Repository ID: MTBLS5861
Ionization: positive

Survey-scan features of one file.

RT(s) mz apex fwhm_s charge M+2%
590 579.523 7.2e4 10 - -
590 337.276 5.2e4 23 - -
590 522.526 3.9e4 12 1 -
590 877.631 3.5e4 8 - -
590 939.607 3.4e4 10 1 -
590 423.399 3.4e4 17 - -
590 934.652 2.7e4 10 - -
590 592.513 2.5e4 10 - -
590 927.735 2.3e4 20 1 -
592 593.520 4.0e4 18 - -
592 683.597 2.9e4 20 1 -
592 282.281 2.5e4 15 - -
593 460.454 1.8e5 10 1 -
593 271.314 1.5e5 10 1 -
593 736.565 1.3e5 10 1 20
593 513.603 1.2e5 10 1 -
593 700.493 8.2e4 10 1 -
593 623.508 3.4e4 12 1 -
593 537.666 3.0e4 7 - -
595 513.575 1.7e5 10 - -
595 537.636 1.7e5 7 - -
595 717.594 1.2e5 12 1 -
595 758.687 1.1e5 10 1 -
595 764.527 8.9e4 10 1 -
595 513.633 7.5e4 10 - -
595 591.538 7.0e4 20 - -
595 589.604 6.0e4 10 1 -
595 563.541 5.3e4 13 - -
595 531.550 5.1e4 10 1 -
595 716.460 3.4e4 10 1 -
595 618.549 3.2e4 23 - -
595 758.813 2.7e4 7 - -
597 506.496 1.9e5 10 1 10
597 720.558 1.6e5 10 1 -
597 544.512 1.1e5 17 1 28
597 690.548 5.1e4 12 - -
597 724.574 4.6e4 13 - -
597 722.517 2.7e4 10 1 -
598 651.571 1.3e5 17 1 -
598 809.593 1.1e5 12 - -
598 602.460 9.0e4 10 1 20
598 619.539 4.6e4 28 - -
600 600.560 1.5e5 10 1 -
600 551.542 1.5e5 12 - -
600 740.526 1.3e5 12 1 -
600 518.496 1.3e5 10 - -
600 599.507 8.4e4 12 1 -
600 1057.447 3.0e4 7 - -
600 713.556 2.9e4 18 1 -
600 484.491 2.8e4 22 1 -
602 753.821 1.7e5 7 - -
602 753.730 1.4e5 8 1 -
602 515.523 1.0e5 7 1 13
602 822.379 8.9e4 8 2 -
602 568.531 8.2e4 22 - -
602 774.599 7.6e4 15 - -
602 775.602 7.3e4 13 1 -
602 560.509 7.2e4 12 - -
602 530.497 6.1e4 18 - -
602 692.562 5.6e4 12 1 -
602 569.474 3.4e4 15 1 -
602 707.579 3.2e4 12 - -
602 586.542 2.8e4 12 - -
602 754.459 2.4e4 7 - -
602 377.380 2.3e4 7 - -
603 653.586 1.5e5 12 - -
603 746.574 1.5e5 12 1 -
603 563.507 1.3e5 20 1 -
603 704.527 1.2e5 18 1 16
603 285.244 7.9e4 18 1 -
603 546.505 7.1e4 8 - -
603 512.507 7.0e4 10 - -
603 531.509 5.8e4 17 - -
603 561.514 5.6e4 15 - -
603 399.401 4.1e4 10 - -
603 505.295 3.5e4 13 - -
603 680.658 2.6e4 15 1 -
603 780.596 2.5e4 18 - -
605 824.569 1.6e5 10 1 15
605 534.532 1.1e5 17 1 -
605 592.532 1.0e5 12 1 28
605 848.622 6.8e4 10 1 -
605 567.517 4.6e4 10 - -
605 549.527 3.9e4 22 - -
605 847.622 3.4e4 13 - -
605 395.368 2.7e4 17 - -
605 733.636 2.6e4 13 1 -
607 588.503 1.7e5 13 1 22
607 512.200 1.5e5 13 1 -
607 440.449 1.3e5 10 1 -
607 579.537 1.1e5 17 1 -
607 570.615 9.1e4 10 1 -
607 628.598 8.7e4 17 - -
607 528.482 7.0e4 10 1 -
607 570.647 5.9e4 8 - -
607 721.623 4.6e4 13 1 46
607 767.607 4.2e4 8 - -
607 997.776 4.0e4 15 1 -
607 766.542 3.7e4 7 - -
607 702.611 2.9e4 7 - -
